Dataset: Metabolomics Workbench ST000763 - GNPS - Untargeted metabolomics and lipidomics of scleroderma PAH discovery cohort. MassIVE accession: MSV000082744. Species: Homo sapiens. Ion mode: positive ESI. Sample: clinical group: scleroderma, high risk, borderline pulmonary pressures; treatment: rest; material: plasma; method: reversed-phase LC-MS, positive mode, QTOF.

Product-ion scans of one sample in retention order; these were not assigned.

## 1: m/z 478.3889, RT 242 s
strong (>30%): 88.1136 478.3854
medium (5-30%): 88.0764

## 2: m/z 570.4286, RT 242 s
strong (>30%): 570.4305
medium (5-30%): 177.0901 489.4654 517.4575 471.3301 177.1044 535.4755 553.4796
weak (<5%): 371.2021 447.3917

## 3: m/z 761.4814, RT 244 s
strong (>30%): 761.4825 219.1738
medium (5-30%): 744.4523
weak (<5%): 179.1058 688.3968

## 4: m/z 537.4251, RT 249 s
strong (>30%): 537.4265
medium (5-30%): 417.2855 59.0634 433.3002
weak (<5%): 403.3159 433.2600 477.3209 442.1224 504.0991 416.0452

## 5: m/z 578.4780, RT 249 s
strong (>30%): 561.4840
medium (5-30%): 479.3725 543.4734 525.4672 280.2355 279.2298 419.3512 281.2356

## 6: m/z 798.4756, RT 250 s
strong (>30%): 798.4785 391.2830
medium (5-30%): 699.3705 149.0234
weak (<5%): 780.5578 279.1579 184.0714 780.5283 565.2948 261.1507

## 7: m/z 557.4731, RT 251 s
strong (>30%): 437.4398 372.2346 419.4189 371.2273 540.4252 539.4719
medium (5-30%): 521.4570 540.2779 133.0825 465.4292

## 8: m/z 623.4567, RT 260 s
strong (>30%): 623.4587
medium (5-30%): 59.0643 545.2764 606.3192
weak (<5%): 606.4802 588.4858 312.3332 563.2267 563.3922 100.1128

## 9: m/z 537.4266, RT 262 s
strong (>30%): 537.4210
medium (5-30%): 59.0627 520.3721 386.2991 502.3583 101.1184
weak (<5%): 100.1107 438.3742 342.0294 282.0504

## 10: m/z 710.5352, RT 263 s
strong (>30%): 710.5349
medium (5-30%): 611.4258
weak (<5%): 100.1118 666.4158 621.4207 693.3761 119.0846 666.3900 665.3427 648.7659

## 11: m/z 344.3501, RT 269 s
strong (>30%): 344.3485 327.0771
medium (5-30%): 327.0085 327.2017 98.9835 251.0032 174.9912
weak (<5%): 215.0262 233.0381 251.0466

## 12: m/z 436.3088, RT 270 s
strong (>30%): 419.1620 149.0223 391.2856 376.2873
medium (5-30%): 419.3132 167.0335 279.1553
weak (<5%): 418.1562
